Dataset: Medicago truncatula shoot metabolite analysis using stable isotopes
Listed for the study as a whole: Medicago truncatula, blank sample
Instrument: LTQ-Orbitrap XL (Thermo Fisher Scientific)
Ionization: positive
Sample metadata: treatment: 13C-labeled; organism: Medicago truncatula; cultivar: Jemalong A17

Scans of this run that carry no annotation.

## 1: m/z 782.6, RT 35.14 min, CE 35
m/z,RelativeIntensity
421.3,5
439.4,9
457.3,35
485.3,4
502.7,7
520.4,3
598.5,3
599.7,4
701.2,11
718.9,26
722.4,24
723.5,12
729.1,5
747.2,100
764.2,9

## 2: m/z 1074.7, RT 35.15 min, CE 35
m/z,RelativeIntensity
621.4,21
667.6,59
733.4,18
736.7,36
744.1,38
765.5,20
827.7,90
897.7,60
908.6,90
927.9,100
929.2,58
930.9,57
967.3,22
995.7,48
1011.7,73
1028.2,17
1030.7,44
1056.4,42

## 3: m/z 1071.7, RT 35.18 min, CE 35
m/z,RelativeIntensity
505.8,15
726.7,21
827.9,17
837.6,25
838.6,36
877.9,14
905.3,17
906.7,21
926.8,32
927.7,31
988.3,24
995.6,22
999.7,35
1027.3,34
1029.5,76
1037.5,37
1046.9,93
1055.2,100

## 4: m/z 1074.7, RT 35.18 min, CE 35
m/z,RelativeIntensity
475.9,31
541.2,31
660.9,28
720.5,30
750.1,30
789.5,21
791.7,17
835.7,53
905.3,23
907.5,100
908.6,20
928.1,32
978.5,18
985.6,32
989.9,29
1010.7,22
1011.6,29
1056.2,74

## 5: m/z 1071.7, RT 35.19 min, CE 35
m/z,RelativeIntensity
368.3,30
422.2,41
444.9,48
532.7,23
577.5,19
614.1,20
651.0,23
659.8,24
660.6,52
835.2,27
890.5,35
906.3,51
922.4,25
923.9,22
987.4,71
1009.8,88
1026.8,19
1028.2,100

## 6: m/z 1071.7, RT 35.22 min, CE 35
m/z,RelativeIntensity
337.3,13
420.5,17
496.2,31
603.6,16
604.7,21
612.5,21
724.3,20
738.5,16
772.6,47
870.9,16
885.6,24
905.0,18
985.9,32
987.5,22
988.4,13
1029.5,45
1030.6,28
1055.3,100

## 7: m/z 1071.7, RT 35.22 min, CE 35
m/z,RelativeIntensity
410.4,65
665.4,39
738.4,59
781.4,29
827.9,44
835.6,36
836.7,75
864.8,51
904.7,31
906.1,58
929.0,70
953.0,52
965.5,32
993.5,74
1009.8,65
1027.5,100
1039.4,31
1054.5,67

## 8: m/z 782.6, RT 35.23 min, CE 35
m/z,RelativeIntensity
263.0,25
393.1,11
423.4,11
439.1,18
457.1,83
485.1,13
502.3,19
503.1,38
520.5,9
701.1,13
718.3,8
719.1,26
721.7,14
722.5,100
723.5,30
746.4,13
747.3,47
764.2,16

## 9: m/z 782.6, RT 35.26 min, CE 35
m/z,RelativeIntensity
263.1,33
421.3,14
439.3,18
456.7,9
457.4,100
485.4,12
502.6,13
503.2,36
598.6,9
599.5,8
701.3,12
718.7,10
722.4,55
723.2,40
738.1,9
746.4,8
747.2,28
764.3,13

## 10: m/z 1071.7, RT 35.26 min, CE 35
m/z,RelativeIntensity
307.3,20
367.6,19
479.5,16
726.9,41
787.7,36
808.7,36
899.5,37
901.4,38
906.7,14
926.1,71
944.6,30
987.2,14
1013.5,15
1027.7,23
1029.8,31
1035.8,19
1037.7,15
1055.6,100

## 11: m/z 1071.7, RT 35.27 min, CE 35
m/z,RelativeIntensity
447.1,30
550.3,43
698.8,31
708.5,33
739.0,52
819.3,30
827.5,35
884.6,39
890.3,24
901.6,34
904.8,49
907.0,44
987.4,100
994.8,62
1009.4,22
1028.9,37
1034.3,31
1054.5,32

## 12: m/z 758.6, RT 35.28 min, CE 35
m/z,RelativeIntensity
478.4,8
488.8,5
496.5,8
502.0,10
502.7,10
503.3,6
600.5,6
673.4,6
683.7,7
711.5,12
713.4,6
715.5,100
716.6,5
721.4,6
726.4,7
738.5,14
739.3,9
740.6,17

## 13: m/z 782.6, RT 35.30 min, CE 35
m/z,RelativeIntensity
263.0,44
395.3,8
411.3,14
421.3,7
423.3,13
439.2,29
457.2,100
485.1,11
502.6,18
503.3,32
598.5,15
700.7,14
718.4,18
722.4,67
723.5,39
728.9,10
746.9,15
764.4,13

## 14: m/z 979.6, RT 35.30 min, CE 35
m/z,RelativeIntensity
341.1,17
430.3,31
451.4,19
453.1,21
478.8,23
512.5,14
523.1,16
567.5,24
810.1,22
813.5,15
830.8,17
846.5,16
849.6,40
851.7,30
934.4,14
936.6,27
963.0,42
963.8,100

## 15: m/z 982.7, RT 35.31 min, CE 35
m/z,RelativeIntensity
456.1,46
464.9,95
468.3,70
533.0,81
577.7,54
646.2,100
743.4,87
800.7,59
827.6,72
831.2,61
832.7,66
859.5,47
890.7,63
924.6,60
936.2,93
937.6,91
963.5,69
964.6,65

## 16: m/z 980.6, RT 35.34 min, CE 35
m/z,RelativeIntensity
327.0,70
465.7,38
490.1,41
513.5,100
631.6,52
646.8,35
814.0,61
814.8,46
830.2,89
834.6,47
846.3,35
895.3,65
897.3,58
906.7,51
940.3,40
952.9,55
963.8,58
965.6,42

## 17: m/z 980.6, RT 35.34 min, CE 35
m/z,RelativeIntensity
304.0,14
353.7,20
513.5,27
564.3,18
632.4,22
640.8,31
655.0,22
806.6,13
812.6,22
831.0,100
845.9,24
847.9,33
861.5,13
882.7,17
935.2,17
937.2,19
938.0,16
939.5,45

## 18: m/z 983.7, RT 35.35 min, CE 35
m/z,RelativeIntensity
339.9,35
409.6,22
466.3,100
579.6,35
628.3,35
629.4,29
667.8,19
669.6,18
708.9,39
752.6,31
769.2,28
815.9,19
821.5,46
898.6,41
907.0,43
936.5,67
937.2,54
965.3,46

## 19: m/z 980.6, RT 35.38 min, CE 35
m/z,RelativeIntensity
420.5,14
518.7,15
617.4,16
633.4,21
645.5,24
698.5,20
704.8,29
734.5,22
788.1,15
810.4,31
828.4,20
832.1,21
850.9,22
908.9,35
919.6,26
941.6,15
964.5,18
965.5,100

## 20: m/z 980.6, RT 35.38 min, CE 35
m/z,RelativeIntensity
430.1,23
433.1,44
513.4,59
658.6,26
660.0,30
660.8,47
709.7,29
789.5,20
795.9,36
819.8,25
828.9,41
862.5,65
865.9,34
896.4,31
907.6,69
945.5,100
961.7,32
962.9,45

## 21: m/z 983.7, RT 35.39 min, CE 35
m/z,RelativeIntensity
339.4,38
390.1,27
415.5,36
447.3,45
504.0,46
542.6,53
575.3,29
626.2,52
628.7,56
631.6,53
728.5,53
815.6,68
832.4,65
907.5,100
937.2,33
939.1,62
947.6,56
966.1,92

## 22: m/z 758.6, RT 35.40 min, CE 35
m/z,RelativeIntensity
462.5,29
501.0,16
502.7,56
503.8,24
593.0,14
599.5,19
600.3,19
648.9,13
655.2,15
671.6,13
703.2,15
711.6,29
712.8,33
713.8,25
715.4,100
716.3,15
739.7,27
740.5,56

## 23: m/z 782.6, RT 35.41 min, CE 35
m/z,RelativeIntensity
263.2,17
418.1,9
423.4,7
439.3,21
457.4,36
485.2,14
502.5,33
503.2,17
520.5,16
598.5,13
695.5,7
719.2,7
721.7,28
722.4,100
723.4,34
736.3,15
747.0,12
764.6,19

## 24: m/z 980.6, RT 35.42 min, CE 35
m/z,RelativeIntensity
281.1,30
343.2,48
351.3,32
402.2,23
465.1,20
626.6,27
627.7,49
667.5,24
769.3,82
802.0,61
844.4,21
881.6,36
905.6,58
935.1,30
936.2,68
939.1,68
946.3,21
964.7,100

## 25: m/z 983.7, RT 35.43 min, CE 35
m/z,RelativeIntensity
343.8,27
430.2,14
434.5,16
487.3,11
681.6,13
682.3,11
683.5,18
701.2,31
746.5,20
799.7,10
804.9,23
831.3,54
832.9,9
867.3,14
898.3,17
938.5,27
943.6,11
965.5,100

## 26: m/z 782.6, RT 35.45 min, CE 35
m/z,RelativeIntensity
263.0,7
363.1,15
438.9,11
439.6,5
457.3,40
502.7,48
585.7,5
598.6,20
599.6,15
607.9,7
642.0,7
696.7,6
714.7,6
718.8,9
722.5,87
723.5,100
747.4,19
764.4,14

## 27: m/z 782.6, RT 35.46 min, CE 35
m/z,RelativeIntensity
422.7,18
440.2,46
449.5,25
457.2,46
458.2,100
468.5,32
502.9,39
696.5,20
698.3,34
699.0,35
702.0,22
720.4,34
723.7,53
724.5,33
748.3,30
752.1,41
765.4,99
766.0,46

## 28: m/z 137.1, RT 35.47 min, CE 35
m/z,RelativeIntensity
81.0,4
90.0,100
91.0,4
95.0,8
109.1,4
118.9,5
119.9,6

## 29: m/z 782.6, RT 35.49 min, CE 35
m/z,RelativeIntensity
395.3,8
411.5,8
421.3,5
423.3,5
439.2,16
457.3,100
485.2,10
503.1,45
520.5,9
599.7,8
697.2,6
701.1,28
721.8,32
722.6,56
723.6,21
746.5,6
747.1,17
764.5,7

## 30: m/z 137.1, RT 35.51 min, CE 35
m/z,RelativeIntensity
81.1,4
90.0,100
91.0,4
95.0,8
118.9,4
120.1,6

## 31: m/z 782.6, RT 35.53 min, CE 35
m/z,RelativeIntensity
411.4,8
413.3,3
421.3,6
423.4,4
439.2,26
457.2,100
485.1,6
502.4,5
503.2,24
520.3,4
701.1,23
718.4,6
719.1,12
722.5,38
723.4,22
746.7,6
747.3,20
764.6,10

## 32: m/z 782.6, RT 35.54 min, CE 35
m/z,RelativeIntensity
396.4,9
412.3,13
422.2,12
439.3,13
440.3,23
455.4,8
457.7,67
458.3,100
486.0,8
503.1,25
504.2,48
684.0,10
702.4,8
719.6,16
723.3,13
747.3,11
748.3,42
764.9,13

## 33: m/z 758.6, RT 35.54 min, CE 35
m/z,RelativeIntensity
441.8,41
497.5,36
498.5,36
502.6,33
503.4,51
531.5,36
575.7,69
587.9,31
592.7,43
611.0,36
618.4,38
647.3,40
674.5,34
713.6,34
714.6,43
715.5,100
741.4,41
742.5,69

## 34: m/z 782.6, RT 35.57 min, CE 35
m/z,RelativeIntensity
377.5,4
393.4,4
395.3,4
411.2,9
421.3,5
439.3,35
457.3,100
466.9,4
484.8,5
502.9,44
598.4,7
700.9,11
718.3,8
721.5,12
722.4,50
723.5,20
747.1,24
764.7,9

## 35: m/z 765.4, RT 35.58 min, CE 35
m/z,RelativeIntensity
335.2,17
369.5,17
424.4,16
484.5,17
487.0,21
505.3,100
607.5,17
619.2,15
623.1,29
635.4,17
714.6,24
718.7,24
719.6,22
721.5,43
733.4,20
746.7,28
747.4,60
748.7,21

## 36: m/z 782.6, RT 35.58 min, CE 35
m/z,RelativeIntensity
263.1,11
394.5,21
440.4,14
457.3,91
458.2,100
485.2,8
486.1,12
503.2,20
504.1,24
598.6,8
599.5,8
702.0,21
710.0,8
719.7,28
724.4,18
730.3,8
748.3,19
765.6,13

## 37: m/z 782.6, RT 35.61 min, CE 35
m/z,RelativeIntensity
393.5,4
411.3,9
421.2,9
439.4,19
457.2,100
484.4,5
485.3,8
502.7,26
503.4,7
598.4,7
701.2,5
718.8,14
721.1,5
722.4,60
723.4,17
747.3,13
764.3,7
765.0,7

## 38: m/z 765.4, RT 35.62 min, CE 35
m/z,RelativeIntensity
433.6,32
458.3,23
484.4,23
485.4,35
505.4,69
535.8,32
585.7,29
638.7,33
686.3,32
712.6,24
719.8,24
720.5,24
721.3,67
727.5,26
733.7,46
746.7,30
747.4,100
750.9,29

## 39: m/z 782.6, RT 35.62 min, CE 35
m/z,RelativeIntensity
378.2,10
394.4,9
422.7,8
439.4,12
440.4,23
457.3,56
458.3,100
486.2,17
496.6,10
503.1,55
503.8,23
527.4,12
604.2,12
702.3,14
720.2,9
724.3,28
748.2,15
765.2,32

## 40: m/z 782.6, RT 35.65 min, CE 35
m/z,RelativeIntensity
395.4,8
439.3,21
457.3,84
502.6,14
503.2,35
520.5,8
598.7,10
599.4,10
677.2,8
701.3,7
718.7,16
721.8,13
722.5,100
723.6,37
746.7,26
747.5,10
764.1,12
765.0,7

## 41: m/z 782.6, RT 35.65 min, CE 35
m/z,RelativeIntensity
440.2,20
457.4,70
458.4,65
503.1,69
504.2,42
508.2,27
521.5,33
575.4,28
698.1,16
701.7,17
709.4,20
720.1,34
723.8,35
724.6,45
730.5,17
748.4,42
751.5,25
765.5,100

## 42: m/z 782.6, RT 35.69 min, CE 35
m/z,RelativeIntensity
439.2,11
456.7,7
457.4,29
502.4,23
503.2,8
520.8,5
540.3,12
583.4,9
598.6,14
599.6,14
701.1,8
722.3,100
723.5,53
738.1,6
750.0,6
761.3,6
764.2,18
765.4,5

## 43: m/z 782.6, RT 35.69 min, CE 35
m/z,RelativeIntensity
411.8,26
440.3,34
458.2,100
503.4,69
521.4,51
558.4,22
572.2,21
698.6,37
705.3,22
720.3,27
723.4,71
724.6,62
738.9,37
745.2,42
747.2,25
748.2,27
765.2,75
765.9,25

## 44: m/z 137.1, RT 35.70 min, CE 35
m/z,RelativeIntensity
81.0,5
90.0,100
91.0,4
95.0,10
109.1,4
118.9,5
120.1,7

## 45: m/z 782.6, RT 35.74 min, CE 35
m/z,RelativeIntensity
378.3,14
414.8,20
439.5,17
504.5,45
519.0,15
573.5,16
581.4,15
599.6,25
603.7,14
608.3,28
643.6,42
651.5,16
686.7,23
706.3,17
720.9,26
740.4,35
752.2,15
766.1,100

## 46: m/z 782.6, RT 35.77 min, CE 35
m/z,RelativeIntensity
335.3,24
461.3,25
463.8,28
479.2,38
503.4,83
520.8,31
586.3,56
589.7,24
611.4,32
643.4,31
671.7,35
685.7,35
724.3,100
738.3,28
758.2,24
764.9,53
765.8,29
774.1,87

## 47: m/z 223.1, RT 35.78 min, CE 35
m/z,RelativeIntensity
205.1,3
207.1,100
209.0,19

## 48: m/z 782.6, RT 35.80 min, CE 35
m/z,RelativeIntensity
275.3,4
380.7,6
395.3,5
468.7,6
502.5,16
520.3,12
571.2,4
595.5,8
599.0,8
599.7,11
677.2,9
705.3,4
722.4,100
723.5,40
747.2,4
750.4,7
764.8,18
773.8,4

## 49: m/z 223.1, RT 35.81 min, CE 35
m/z,RelativeIntensity
207.1,100
209.0,18

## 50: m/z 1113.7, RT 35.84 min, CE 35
m/z,RelativeIntensity
481.4,18
513.4,22
575.3,44
655.8,89
742.6,42
783.9,50
812.6,30
813.9,19
830.7,13
831.7,25
859.6,38
945.8,70
964.6,100
981.3,68
1009.4,26
1083.6,39
1093.2,92

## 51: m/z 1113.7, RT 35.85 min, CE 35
m/z,RelativeIntensity
389.0,25
400.6,43
424.5,32
456.6,50
515.4,27
727.9,28
740.4,48
780.4,50
946.8,100
954.4,50
956.6,88
1014.6,32
1096.1,90

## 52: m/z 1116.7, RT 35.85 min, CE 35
m/z,RelativeIntensity
342.2,4
444.1,5
452.3,19
512.3,5
515.3,36
516.2,20
517.4,20
519.2,16
523.5,6
525.6,43
595.6,19
644.5,9
752.4,44
964.8,72
1031.4,30
1097.4,6
1098.4,100

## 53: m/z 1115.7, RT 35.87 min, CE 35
m/z,RelativeIntensity
596.2,45
597.1,46
612.5,35
614.2,35
758.5,56
759.4,68
760.3,79
761.3,66
765.2,40
775.8,47
777.0,90
778.1,99
779.2,41
795.1,39
961.2,35
962.2,62
963.1,100
964.2,34

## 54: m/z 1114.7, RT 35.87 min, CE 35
m/z,RelativeIntensity
397.5,19
400.4,25
419.5,77
513.4,45
517.6,33
523.4,100
703.5,61
962.9,29
1015.7,12
1067.4,78
1096.7,78

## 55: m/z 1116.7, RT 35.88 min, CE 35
m/z,RelativeIntensity
462.3,18
504.5,12
514.0,21
516.2,16
517.3,18
518.6,12
607.6,29
783.0,13
867.5,16
951.6,44
967.7,21
990.8,17
1042.3,26
1052.9,13
1079.4,18
1087.9,18
1097.6,35
1098.5,100

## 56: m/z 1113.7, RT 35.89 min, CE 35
m/z,RelativeIntensity
334.2,23
337.3,29
338.5,13
515.0,27
517.1,43
797.4,7
900.6,29
963.7,39
964.4,15
965.1,27
967.4,16
1013.8,100
1059.1,40
1095.4,56

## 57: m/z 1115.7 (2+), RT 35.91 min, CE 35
m/z,RelativeIntensity
448.5,39
596.2,46
597.2,39
611.4,38
615.1,36
758.1,40
759.3,84
760.3,99
761.3,60
765.2,41
776.3,58
777.2,73
778.1,100
779.1,57
794.8,35
946.2,35
962.2,84
963.1,91

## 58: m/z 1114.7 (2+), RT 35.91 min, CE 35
m/z,RelativeIntensity
337.1,36
537.5,57
745.3,100
779.3,28
835.7,51

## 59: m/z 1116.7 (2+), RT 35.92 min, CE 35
m/z,RelativeIntensity
441.2,46
452.3,57
512.7,76
513.4,100
516.1,45
556.4,78
677.3,45
706.6,38
760.5,86
763.8,69
804.4,31
964.2,34
965.6,67
1048.7,90
1063.3,54
1067.3,54
1098.8,51
1169.4,63

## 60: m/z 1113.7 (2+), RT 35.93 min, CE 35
m/z,RelativeIntensity
434.4,10
452.5,68
512.2,84
744.9,27
953.7,70
965.7,15
1012.8,100

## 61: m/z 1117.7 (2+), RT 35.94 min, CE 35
m/z,RelativeIntensity
503.1,46
525.6,68
708.5,89
830.0,100
949.8,61
967.0,57
1038.8,81
1039.5,68

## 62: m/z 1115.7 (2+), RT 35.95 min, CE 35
m/z,RelativeIntensity
596.1,29
597.1,40
598.1,27
758.4,39
759.3,55
760.2,82
761.3,40
767.2,26
775.9,33
777.0,82
778.2,100
779.2,32
796.0,34
947.0,28
961.4,32
962.4,70
963.3,53
964.2,29

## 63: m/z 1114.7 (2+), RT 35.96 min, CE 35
m/z,RelativeIntensity
343.3,50
419.2,38
423.4,32
509.9,63
513.2,18
521.4,22
967.5,38
1008.5,100
1054.4,15

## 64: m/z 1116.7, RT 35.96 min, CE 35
m/z,RelativeIntensity
337.3,35
443.5,31
456.5,70
473.2,39
485.5,35
504.5,35
506.5,50
718.2,54
759.1,34
768.0,31
781.5,32
906.7,87
966.0,51
981.5,31
1007.3,45
1025.7,100
1045.0,38
1066.9,41

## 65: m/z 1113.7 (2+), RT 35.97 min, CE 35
m/z,RelativeIntensity
501.0,13
512.5,38
748.2,97
786.0,43
799.4,58
944.4,100
978.0,29
1024.0,39

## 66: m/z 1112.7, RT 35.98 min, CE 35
m/z,RelativeIntensity
424.2,18
646.9,33
936.7,26
966.6,32
977.1,64
1037.7,85
1076.6,37
1095.4,100

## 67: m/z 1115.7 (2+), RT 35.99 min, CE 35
m/z,RelativeIntensity
447.6,31
596.3,39
597.3,37
598.2,32
758.1,55
759.3,60
760.3,100
761.3,45
766.2,31
775.9,34
777.1,97
778.3,91
779.2,40
796.0,41
961.3,32
962.1,85
963.0,96
964.2,53

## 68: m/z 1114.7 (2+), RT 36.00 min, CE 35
m/z,RelativeIntensity
513.5,36
515.4,61
813.7,100
1038.4,55

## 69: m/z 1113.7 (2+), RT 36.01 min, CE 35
m/z,RelativeIntensity
338.4,38
396.2,46
450.5,31
510.7,34
514.5,33
833.9,19
963.5,27
964.7,100
1009.1,32
1107.6,32

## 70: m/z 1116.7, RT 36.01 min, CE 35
m/z,RelativeIntensity
421.6,43
439.2,49
441.2,43
514.1,35
532.4,100
711.0,27
760.3,59
763.3,50
781.8,76
864.7,59
959.2,60
965.0,38
970.0,37
1015.5,44
1069.6,64
1071.3,40
1084.7,27
1098.0,37

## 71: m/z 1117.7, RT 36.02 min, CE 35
m/z,RelativeIntensity
410.4,13
412.5,52
489.6,27
513.0,19
519.3,23
761.5,14
832.7,76
835.7,43
942.5,14
950.7,37
966.5,32
968.9,20
970.7,28
987.5,16
995.0,56
1014.9,100
1089.5,16
1099.2,67

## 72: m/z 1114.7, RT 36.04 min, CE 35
m/z,RelativeIntensity
448.5,24
595.2,30
596.1,27
597.2,30
611.5,24
613.4,26
757.4,30
758.4,50
759.3,68
760.3,42
761.2,24
776.1,37
777.1,61
778.2,40
960.3,38
961.2,74
962.1,100
963.2,68

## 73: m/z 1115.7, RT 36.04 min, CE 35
m/z,RelativeIntensity
342.5,10
411.5,100
442.5,9
498.5,11
503.4,71
506.4,45
513.3,66
517.1,12
519.6,65
551.6,38
772.9,37
776.8,9
803.6,51
947.0,18
968.6,39
977.3,33
1012.0,9
1015.8,73

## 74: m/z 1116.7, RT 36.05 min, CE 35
m/z,RelativeIntensity
332.4,44
504.3,16
514.3,15
516.5,15
522.0,21
597.4,18
601.1,20
610.7,13
614.2,15
766.2,20
850.4,14
864.0,19
880.9,42
947.1,16
964.4,14
966.8,100
1014.6,31
1026.2,39
